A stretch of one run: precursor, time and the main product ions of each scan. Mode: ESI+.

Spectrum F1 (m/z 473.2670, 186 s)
110.070,0.11 | 116.073,0.11 | 120.082,0.20 | 129.103,0.13 | 169.132,0.13 | 197.129,0.13 | 201.123,0.12 | 211.144,0.15
213.124,1.00 | 214.126,0.11 | 229.154,0.12 | 233.164,0.13 | 235.118,0.23 | 253.129,0.41

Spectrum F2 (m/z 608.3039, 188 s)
120.082,1.00 | 121.084,0.14 | 172.072,0.32 | 205.096,0.20 | 207.111,0.25 | 211.070,0.26 | 212.091,0.15 | 229.121,0.15
235.101,0.16 | 240.131,0.16 | 246.146,0.24 | 288.136,0.26 | 319.137,0.18 | 320.120,0.31

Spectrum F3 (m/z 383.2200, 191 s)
108.083,0.88 | 110.074,0.91 | 111.071,0.59 | 120.080,1.00 | 129.100,0.88 | 155.121,0.50 | 192.101,0.86 | 229.121,0.49
255.126,0.57 | 269.147,0.51 | 336.151,0.65 | 336.213,0.55 | 381.189,0.80 | 381.244,0.50

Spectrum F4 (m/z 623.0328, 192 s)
289.942,0.09 | 331.953,0.14 | 351.955,0.07 | 393.970,0.23 | 413.976,0.16 | 415.971,0.15 | 455.984,0.26 | 457.981,0.07
475.991,0.22 | 477.988,0.44 | 540.007,1.00 | 541.012,0.13 | 558.017,0.30 | 623.031,0.89

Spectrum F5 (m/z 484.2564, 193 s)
120.083,0.18 | 129.104,0.24 | 155.080,0.17 | 183.151,0.12 | 187.110,0.15 | 199.107,0.15 | 215.103,0.24 | 215.134,0.14
227.101,0.18 | 229.152,1.00 | 230.160,0.13 | 266.111,0.12 | 355.155,0.11 | 484.257,0.12

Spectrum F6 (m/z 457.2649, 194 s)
110.072,0.17 | 116.072,0.18 | 120.080,0.18 | 129.103,0.16 | 156.077,0.20 | 187.109,0.25 | 195.116,0.15 | 197.131,1.00
201.123,0.72 | 225.104,0.15 | 225.126,0.28 | 229.154,0.73 | 230.160,0.15 | 233.145,0.16

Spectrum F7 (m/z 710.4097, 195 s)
129.102,0.09 | 169.134,0.50 | 197.130,0.23 | 215.139,0.09 | 229.154,1.00 | 230.156,0.11 | 245.110,0.09 | 284.123,0.29
286.137,0.18 | 383.195,0.36 | 397.192,0.09 | 454.264,0.23 | 482.262,0.42 | 483.257,0.14

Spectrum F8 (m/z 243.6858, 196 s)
120.082,0.11 | 129.102,1.00 | 130.109,0.15 | 132.102,0.72 | 140.062,0.08 | 154.077,0.09 | 155.081,0.09 | 157.138,0.14
174.151,0.21 | 197.164,0.41 | 203.129,0.13 | 224.170,0.13 | 225.155,0.13 | 242.181,0.13

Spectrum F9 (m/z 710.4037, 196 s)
110.074,0.11 | 157.098,0.10 | 169.136,0.53 | 197.128,0.28 | 229.154,1.00 | 284.123,0.47 | 286.143,0.21 | 296.199,0.11
340.187,0.10 | 383.188,0.40 | 397.195,0.15 | 454.264,0.13 | 482.261,0.48 | 486.253,0.30

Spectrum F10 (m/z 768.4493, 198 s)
195.112,0.04 | 199.182,0.05 | 201.122,0.04 | 227.172,0.07 | 261.140,0.03 | 282.143,0.06 | 395.226,0.04 | 413.239,0.02
445.227,0.14 | 446.221,0.04 | 542.282,1.00 | 543.284,0.27 | 544.287,0.03 | 768.450,0.05

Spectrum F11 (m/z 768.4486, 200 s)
185.091,0.05 | 195.112,0.04 | 227.175,0.07 | 229.154,0.06 | 261.138,0.03 | 282.145,0.07 | 367.221,0.04 | 395.219,0.05
445.229,0.14 | 446.232,0.05 | 542.207,0.13 | 542.280,1.00 | 543.285,0.29 | 544.283,0.09

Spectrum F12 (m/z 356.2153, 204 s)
110.072,0.19 | 129.066,0.16 | 132.104,0.26 | 135.085,0.16 | 180.087,0.17 | 181.097,0.15 | 197.128,1.00 | 198.129,0.16
199.181,0.20 | 215.127,0.14 | 257.192,0.14 | 262.179,0.28 | 280.189,0.19 | 354.226,0.30

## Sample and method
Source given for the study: animalia
Acquired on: maXis
Preparation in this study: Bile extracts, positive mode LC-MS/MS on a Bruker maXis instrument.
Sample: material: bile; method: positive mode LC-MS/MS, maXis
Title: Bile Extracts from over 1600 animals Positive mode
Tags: Bile Acids, Animals, Bile Salts
